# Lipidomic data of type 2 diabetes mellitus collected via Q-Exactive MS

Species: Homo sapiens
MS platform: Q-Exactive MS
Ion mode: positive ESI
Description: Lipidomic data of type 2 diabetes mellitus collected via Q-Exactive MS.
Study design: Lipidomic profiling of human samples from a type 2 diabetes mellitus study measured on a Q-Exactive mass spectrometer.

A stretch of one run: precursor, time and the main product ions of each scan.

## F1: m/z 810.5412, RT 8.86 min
(60.082, 34); (86.097, 176); (125.000, 91); (184.073, 1000); (185.076, 23); (810.539, 111)

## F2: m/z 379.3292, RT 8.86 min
(71.086, 31); (73.029, 42); (77.930, 28); (83.022, 1000); (89.060, 122); (90.977, 37); (109.101, 33); (110.060, 39); (113.060, 33); (133.086, 35); (269.005, 48); (319.298, 188); (379.330, 707)

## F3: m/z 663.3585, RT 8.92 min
(57.071, 34); (92.022, 42); (121.995, 21); (217.018, 1000); (326.379, 26); (327.078, 237); (359.215, 31); (383.140, 248); (394.817, 24); (439.202, 296); (450.346, 31); (469.329, 658); (470.331, 36); (495.266, 482); (551.327, 137); (607.388, 213)

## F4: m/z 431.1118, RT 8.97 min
(57.024, 16); (61.990, 15); (81.070, 23); (83.022, 23); (83.086, 20); (85.065, 29); (89.061, 19); (90.977, 139); (92.020, 26); (116.968, 1000); (134.097, 32); (134.979, 113); (152.989, 29); (161.212, 23); (162.944, 20); (164.128, 20); (195.036, 823); (226.951, 49); (237.083, 753); (338.828, 23); (371.329, 34)

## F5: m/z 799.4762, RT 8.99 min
(86.097, 63); (118.987, 30); (125.000, 38); (184.073, 349); (185.077, 21); (205.024, 25); (217.018, 149); (219.039, 32); (237.049, 260); (268.300, 39); (283.010, 295); (290.282, 32); (293.126, 68); (333.288, 26); (397.258, 37); (411.045, 36); (489.178, 92); (593.314, 19); (603.427, 22); (703.477, 32); (782.446, 44); (799.474, 1000)

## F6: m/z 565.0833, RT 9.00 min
(59.061, 19); (89.060, 65); (104.107, 18); (116.968, 597); (118.984, 38); (133.086, 33); (134.979, 31); (152.989, 21); (159.014, 31); (161.031, 22); (177.111, 16); (184.856, 37); (192.897, 21); (195.036, 1000); (196.040, 28); (268.950, 55); (310.997, 57); (329.007, 88); (353.044, 19); (371.054, 667); (372.059, 39); (547.334, 28)

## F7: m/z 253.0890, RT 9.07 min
(59.061, 1000); (90.916, 18); (92.022, 64); (108.927, 498); (109.101, 12); (116.968, 588); (126.937, 91); (132.963, 145); (134.978, 11); (150.955, 23); (150.974, 22); (168.984, 391); (193.002, 42); (195.036, 390); (211.031, 24); (251.242, 10)

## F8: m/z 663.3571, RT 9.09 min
(50.989, 28); (57.071, 76); (117.956, 31); (217.018, 1000); (259.180, 33); (269.924, 37); (327.079, 240); (336.737, 38); (383.140, 349); (439.204, 290); (469.328, 691); (470.331, 149); (495.266, 557); (496.264, 58); (551.329, 185); (577.242, 39); (582.607, 36); (607.387, 243); (633.767, 34)

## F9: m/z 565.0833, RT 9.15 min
(59.061, 17); (89.060, 83); (116.968, 603); (118.984, 37); (133.086, 33); (134.979, 25); (152.989, 22); (159.014, 30); (161.030, 19); (184.856, 37); (192.897, 16); (195.036, 1000); (196.039, 26); (225.042, 14); (268.950, 68); (310.996, 53); (329.007, 109); (353.044, 30); (371.054, 694); (371.091, 13); (372.057, 42); (547.331, 25)

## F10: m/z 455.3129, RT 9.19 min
(57.071, 37); (83.050, 50); (92.024, 66); (115.076, 34); (118.061, 129); (119.866, 34); (123.073, 35); (129.056, 39); (189.016, 57); (301.141, 157); (413.265, 964); (414.270, 530); (455.312, 1000)

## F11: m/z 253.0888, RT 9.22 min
(59.061, 1000); (92.021, 24); (98.985, 14); (106.034, 10); (108.927, 500); (116.968, 500); (126.937, 57); (132.963, 157); (150.956, 47); (150.974, 14); (168.984, 290); (193.003, 18); (195.036, 425); (211.032, 36)

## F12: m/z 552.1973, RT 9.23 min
(72.884, 47); (73.047, 971); (91.058, 796); (92.020, 234); (149.045, 64); (223.063, 716); (225.042, 876); (239.095, 292); (255.088, 52); (266.999, 62); (268.976, 56); (281.049, 244); (285.009, 760); (297.082, 79); (299.062, 682); (355.070, 786); (356.070, 79); (359.027, 249); (371.101, 1000); (409.796, 53); (429.090, 93); (445.121, 71)

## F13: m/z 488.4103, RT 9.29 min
(59.061, 21); (69.034, 123); (82.945, 19); (89.060, 19); (121.029, 44); (133.087, 22); (149.060, 727); (161.964, 19); (189.111, 18); (190.819, 17); (195.037, 18); (205.122, 642); (233.117, 1000); (234.120, 33); (256.300, 22); (299.816, 23); (322.891, 20); (366.340, 23); (462.692, 23); (488.410, 291)

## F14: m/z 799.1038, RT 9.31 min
(86.097, 48); (104.107, 13); (125.000, 14); (184.073, 275); (217.018, 1000); (218.021, 14); (225.188, 10); (280.827, 11); (345.274, 12); (393.036, 16); (411.047, 307); (668.761, 11); (780.543, 13)

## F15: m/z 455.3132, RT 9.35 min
(57.071, 27); (59.061, 29); (61.019, 27); (92.022, 126); (96.105, 26); (301.139, 38); (413.266, 1000); (414.268, 401); (455.311, 791)

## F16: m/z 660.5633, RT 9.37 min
(71.086, 11); (92.022, 41); (116.968, 101); (184.074, 18); (195.036, 135); (237.083, 87); (256.300, 15); (424.487, 1000); (425.490, 126); (502.300, 10); (620.232, 11)

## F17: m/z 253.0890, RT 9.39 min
(59.061, 1000); (90.917, 15); (92.021, 19); (95.086, 12); (98.984, 12); (108.927, 405); (116.968, 510); (126.937, 75); (132.963, 119); (134.978, 13); (150.956, 36); (150.974, 18); (168.984, 251); (193.003, 47); (193.019, 11); (195.036, 489); (211.031, 19)

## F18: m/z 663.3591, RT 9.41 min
(57.071, 72); (92.020, 171); (136.879, 30); (184.073, 157); (217.018, 1000); (269.850, 36); (326.341, 165); (327.077, 255); (383.139, 333); (426.493, 49); (439.207, 260); (469.328, 717); (470.330, 71); (495.266, 470); (551.329, 185); (607.395, 271)

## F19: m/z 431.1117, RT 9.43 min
(55.055, 15); (57.019, 16); (57.071, 21); (63.044, 17); (69.071, 31); (80.948, 21); (90.977, 37); (92.021, 109); (114.063, 21); (116.968, 1000); (125.132, 23); (134.979, 88); (167.071, 144); (178.088, 22); (195.036, 874); (197.200, 23); (226.953, 26); (237.083, 903)

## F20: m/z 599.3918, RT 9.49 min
(73.029, 87); (92.020, 122); (240.114, 41); (262.184, 41); (473.669, 39); (480.899, 39); (524.673, 39); (539.277, 37); (554.755, 49); (599.388, 1000)

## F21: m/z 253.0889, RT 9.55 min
(59.061, 1000); (98.985, 12); (108.927, 419); (116.968, 543); (126.937, 82); (132.963, 141); (134.978, 11); (150.956, 50); (150.973, 16); (168.795, 10); (168.984, 261); (193.020, 16); (195.036, 439); (211.031, 20)

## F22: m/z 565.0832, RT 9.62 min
(89.060, 73); (116.968, 589); (118.984, 44); (133.086, 29); (134.978, 23); (152.989, 17); (159.015, 30); (161.031, 20); (184.856, 32); (192.899, 29); (195.036, 1000); (196.039, 25); (268.949, 72); (295.002, 13); (310.997, 65); (329.007, 103); (353.046, 30); (370.403, 32); (371.054, 791); (372.058, 42); (547.333, 22)

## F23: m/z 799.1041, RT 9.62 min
(86.097, 53); (92.022, 60); (104.107, 14); (125.000, 18); (184.073, 289); (217.018, 1000); (218.021, 12); (393.040, 10); (411.047, 245); (499.238, 10); (754.638, 11)

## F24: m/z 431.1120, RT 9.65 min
(71.086, 16); (85.065, 15); (89.901, 14); (90.977, 28); (116.968, 1000); (134.979, 83); (152.989, 33); (165.091, 23); (195.036, 835); (196.205, 15); (214.763, 21); (237.083, 689); (238.088, 19); (248.050, 16); (263.183, 16); (323.929, 16)

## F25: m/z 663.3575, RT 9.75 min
(57.071, 115); (77.040, 27); (86.097, 41); (184.073, 265); (185.077, 32); (217.018, 1000); (327.078, 329); (383.141, 213); (439.204, 364); (469.328, 500); (470.337, 53); (475.751, 36); (495.264, 491); (496.266, 41); (551.326, 124); (587.501, 33); (607.389, 187); (622.320, 32)

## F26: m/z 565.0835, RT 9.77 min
(58.066, 23); (89.060, 69); (116.968, 663); (118.984, 41); (133.086, 38); (152.990, 10); (159.015, 33); (161.030, 15); (184.856, 25); (192.898, 23); (195.036, 1000); (196.039, 23); (268.950, 78); (310.997, 66); (329.007, 109); (353.043, 39); (370.404, 69); (371.054, 783); (371.090, 13); (371.407, 18); (372.059, 32); (547.332, 26)

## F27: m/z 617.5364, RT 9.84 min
(57.071, 25); (71.058, 12); (86.097, 26); (103.002, 14); (104.107, 232); (125.071, 31); (132.022, 15); (142.150, 14); (208.145, 62); (209.129, 129); (218.128, 77); (292.202, 366); (388.221, 15); (426.357, 17); (445.450, 17); (454.900, 16); (554.469, 33); (572.478, 1000); (572.569, 28); (573.480, 135); (606.317, 20); (617.537, 126)

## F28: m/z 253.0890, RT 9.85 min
(59.061, 1000); (90.916, 12); (98.985, 22); (103.087, 10); (108.927, 462); (116.968, 480); (126.937, 72); (132.963, 129); (134.979, 11); (150.956, 39); (150.973, 23); (152.989, 12); (168.984, 314); (193.003, 22); (195.036, 435); (211.031, 13)

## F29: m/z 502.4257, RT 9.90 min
(59.050, 18); (69.034, 32); (86.090, 17); (92.024, 44); (121.029, 77); (149.060, 802); (205.122, 682); (206.127, 31); (233.117, 1000); (234.121, 39); (380.351, 31); (502.427, 266)

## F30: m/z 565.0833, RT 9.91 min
(89.060, 69); (116.968, 599); (118.984, 34); (133.086, 35); (134.978, 21); (152.989, 17); (159.015, 25); (184.856, 36); (192.898, 23); (195.036, 1000); (196.040, 23); (268.949, 69); (295.002, 16); (310.997, 63); (329.007, 102); (353.043, 24); (370.406, 45); (371.054, 727); (372.058, 47)

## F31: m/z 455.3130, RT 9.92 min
(57.071, 35); (72.014, 34); (85.102, 33); (95.108, 39); (114.043, 36); (258.926, 41); (301.143, 73); (302.146, 52); (413.267, 1000); (414.270, 457); (418.040, 39); (455.311, 705)

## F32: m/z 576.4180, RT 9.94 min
(57.071, 80); (92.024, 20); (251.046, 622); (252.050, 26); (307.109, 601); (308.114, 32); (363.172, 1000); (364.174, 73); (419.235, 318); (420.239, 27); (475.297, 501); (476.300, 68); (520.355, 647); (521.359, 92)

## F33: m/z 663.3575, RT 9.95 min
(57.071, 22); (73.029, 13); (107.961, 12); (114.102, 11); (116.968, 15); (154.035, 12); (184.074, 20); (195.036, 14); (217.018, 1000); (228.996, 12); (275.341, 13); (327.078, 76); (349.762, 11); (383.139, 108); (439.203, 100); (469.328, 561); (470.332, 86); (485.067, 12); (495.266, 150); (551.326, 27); (607.388, 69)

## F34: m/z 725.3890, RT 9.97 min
(86.097, 37); (116.968, 648); (125.000, 21); (134.979, 19); (152.989, 21); (184.073, 236); (195.036, 1000); (196.040, 19)

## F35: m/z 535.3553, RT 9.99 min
(57.071, 170); (88.076, 25); (195.036, 19); (251.047, 963); (252.050, 34); (299.062, 21); (307.109, 677); (308.112, 42); (363.172, 1000); (364.176, 69); (419.235, 515); (420.239, 42); (475.297, 487); (476.301, 52)

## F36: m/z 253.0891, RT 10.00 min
(59.061, 1000); (92.022, 34); (108.927, 219); (116.968, 424); (126.937, 35); (132.963, 59); (150.956, 25); (168.984, 130); (193.003, 25); (195.036, 421)

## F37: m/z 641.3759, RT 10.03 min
(92.024, 19); (104.107, 22); (111.092, 191); (116.968, 684); (134.978, 26); (152.989, 22); (195.036, 1000); (196.039, 33); (361.232, 101); (599.432, 38); (600.428, 35)

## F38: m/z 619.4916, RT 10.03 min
(55.055, 14); (59.061, 61); (62.983, 15); (72.081, 14); (86.097, 29); (88.077, 29); (92.022, 33); (104.107, 219); (116.854, 13); (125.000, 15); (184.074, 36); (271.954, 17); (339.250, 793); (340.255, 31); (341.206, 200); (342.209, 29); (424.486, 238); (425.490, 104); (619.493, 1000)

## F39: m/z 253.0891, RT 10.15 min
(59.061, 1000); (108.927, 80); (116.968, 421); (126.938, 11); (132.963, 24); (134.979, 19); (152.989, 17); (168.984, 52); (195.036, 436); (196.040, 15)

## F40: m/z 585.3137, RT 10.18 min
(59.061, 156); (73.029, 18); (81.070, 12); (116.968, 627); (133.086, 10); (134.978, 22); (145.181, 11); (152.989, 12); (195.036, 1000); (196.040, 18); (337.101, 13); (525.454, 13)

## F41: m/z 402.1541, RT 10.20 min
(69.045, 44); (70.053, 157); (83.061, 102); (84.069, 79); (105.070, 31); (108.081, 35); (118.065, 37); (120.081, 39); (173.021, 94); (188.069, 44); (198.053, 39); (200.068, 82); (212.068, 40); (216.063, 109); (241.095, 203); (257.090, 40); (262.083, 98); (331.131, 32); (374.147, 1000); (374.195, 36); (375.150, 141); (402.154, 185)

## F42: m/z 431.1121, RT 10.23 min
(51.904, 12); (85.066, 23); (90.977, 17); (116.968, 1000); (134.979, 64); (149.023, 14); (152.989, 32); (165.091, 20); (167.071, 17); (195.036, 813); (226.952, 17); (237.083, 680); (238.085, 19); (289.947, 14)

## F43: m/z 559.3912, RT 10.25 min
(55.925, 35); (57.071, 91); (58.087, 15); (74.935, 17); (91.017, 16); (100.112, 32); (117.841, 19); (147.116, 24); (160.008, 22); (165.202, 18); (185.036, 139); (261.068, 155); (279.077, 133); (317.130, 42); (329.155, 19); (335.140, 410); (368.155, 18); (391.202, 975); (392.207, 46); (447.264, 462); (503.328, 1000); (504.326, 65)

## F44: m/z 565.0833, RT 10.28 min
(89.060, 57); (116.968, 558); (118.984, 44); (133.086, 26); (134.979, 20); (152.989, 15); (159.015, 25); (161.031, 11); (184.856, 27); (192.897, 25); (195.036, 1000); (196.039, 28); (268.950, 67); (295.001, 11); (310.996, 63); (329.007, 94); (353.043, 28); (371.054, 727); (372.056, 42); (547.331, 20)

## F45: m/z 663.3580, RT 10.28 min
(57.071, 52); (92.021, 59); (92.026, 17); (117.937, 15); (172.051, 13); (184.073, 17); (217.018, 1000); (327.078, 127); (377.083, 15); (383.139, 90); (384.711, 15); (395.734, 16); (439.202, 148); (469.329, 606); (470.331, 87); (495.265, 285); (506.049, 15); (551.325, 65); (607.389, 79)

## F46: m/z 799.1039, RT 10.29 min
(86.097, 17); (156.037, 10); (184.073, 113); (217.018, 1000); (218.021, 17); (376.676, 11); (411.046, 191); (653.754, 12)

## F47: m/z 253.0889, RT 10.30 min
(59.061, 1000); (81.070, 10); (92.019, 11); (92.024, 15); (108.927, 383); (116.968, 486); (126.937, 56); (132.963, 102); (150.956, 32); (150.974, 14); (168.984, 276); (193.002, 15); (195.036, 458); (196.040, 10)

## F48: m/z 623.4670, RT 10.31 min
(57.071, 100); (65.051, 18); (69.070, 18); (79.055, 19); (159.031, 31); (160.016, 31); (173.820, 20); (242.105, 184); (243.089, 141); (252.089, 69); (267.064, 21); (270.759, 20); (319.990, 19); (326.163, 398); (458.130, 20); (526.295, 20); (606.439, 1000); (607.443, 223)

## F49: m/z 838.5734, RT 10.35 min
(60.081, 40); (71.073, 11); (86.097, 181); (92.020, 22); (125.000, 90); (184.073, 1000); (185.076, 18); (838.569, 108)

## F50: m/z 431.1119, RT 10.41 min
(57.071, 22); (71.086, 22); (85.065, 29); (116.968, 1000); (134.978, 94); (152.989, 27); (164.083, 23); (165.091, 151); (166.093, 18); (195.036, 960); (205.123, 19); (226.951, 18); (237.083, 812); (301.933, 16); (313.347, 16); (344.316, 25); (345.684, 19)

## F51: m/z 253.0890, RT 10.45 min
(59.061, 1000); (81.070, 11); (90.916, 14); (92.019, 11); (92.023, 17); (98.984, 14); (108.927, 410); (116.968, 498); (126.937, 88); (132.963, 138); (134.979, 13); (150.955, 46); (150.974, 17); (168.984, 278); (193.003, 37); (193.019, 10); (195.036, 460); (196.038, 10); (211.031, 22)

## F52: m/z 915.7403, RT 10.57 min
(67.980, 10); (92.020, 53); (92.025, 14); (184.071, 11); (329.174, 18); (469.320, 242); (469.364, 1000); (470.323, 49); (470.369, 103); (640.433, 11)

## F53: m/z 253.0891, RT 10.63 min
(59.061, 1000); (92.023, 35); (108.927, 380); (116.968, 502); (126.937, 71); (132.963, 116); (150.956, 19); (150.973, 12); (168.984, 278); (193.003, 34); (195.036, 488); (211.032, 30)

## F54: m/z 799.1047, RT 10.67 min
(86.097, 64); (125.000, 19); (184.073, 339); (217.018, 1000); (234.059, 15); (411.046, 262); (683.500, 17); (766.635, 17)

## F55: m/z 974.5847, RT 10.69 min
(86.097, 179); (104.107, 16); (125.000, 87); (184.073, 1000); (185.077, 20); (780.553, 263); (781.554, 53)

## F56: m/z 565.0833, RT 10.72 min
(89.060, 38); (92.021, 17); (116.968, 636); (118.984, 35); (133.086, 20); (134.978, 23); (138.091, 13); (152.989, 13); (159.015, 27); (161.030, 19); (184.856, 34); (192.898, 24); (195.036, 1000); (196.039, 35); (211.180, 26); (268.949, 64); (295.002, 14); (310.996, 59); (329.007, 98); (353.043, 29); (371.054, 732); (372.057, 44)

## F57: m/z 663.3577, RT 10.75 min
(57.071, 45); (66.909, 31); (71.086, 27); (87.937, 26); (92.021, 124); (116.968, 36); (195.036, 65); (217.018, 1000); (327.077, 202); (383.141, 273); (383.182, 30); (410.690, 30); (439.203, 257); (469.329, 608); (470.330, 40); (495.265, 463); (551.328, 147); (607.389, 166)

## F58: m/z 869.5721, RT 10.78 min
(86.097, 145); (104.107, 11); (125.000, 73); (184.073, 1000); (185.077, 15); (675.543, 130); (676.547, 24)

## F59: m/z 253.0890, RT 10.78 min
(59.061, 1000); (79.055, 10); (90.916, 11); (92.023, 15); (98.984, 11); (108.927, 394); (116.968, 459); (126.937, 89); (132.963, 112); (150.955, 35); (150.973, 12); (168.984, 269); (193.003, 47); (195.036, 460); (211.031, 35)

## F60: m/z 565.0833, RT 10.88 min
(89.060, 36); (116.968, 579); (118.984, 35); (133.086, 15); (134.978, 21); (152.989, 16); (159.015, 30); (161.030, 18); (184.856, 30); (192.897, 24); (195.036, 1000); (196.040, 25); (252.955, 19); (268.949, 73); (284.945, 13); (295.002, 15); (310.996, 69); (329.007, 90); (353.043, 29); (371.054, 737); (372.058, 33); (547.331, 13)

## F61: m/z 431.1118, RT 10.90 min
(71.086, 15); (90.977, 17); (92.022, 58); (103.933, 10); (116.968, 1000); (134.979, 91); (151.075, 20); (152.989, 16); (165.091, 49); (167.070, 92); (195.036, 899); (196.039, 17); (237.083, 675); (237.107, 18)

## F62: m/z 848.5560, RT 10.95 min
(60.082, 32); (86.097, 204); (92.017, 13); (92.024, 40); (125.000, 79); (146.981, 12); (184.073, 1000); (848.558, 106)

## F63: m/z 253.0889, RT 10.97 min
(59.061, 1000); (90.916, 15); (92.020, 15); (108.927, 380); (116.968, 474); (126.937, 63); (132.963, 105); (150.956, 31); (150.974, 16); (168.984, 285); (193.002, 18); (195.036, 471); (211.031, 32)
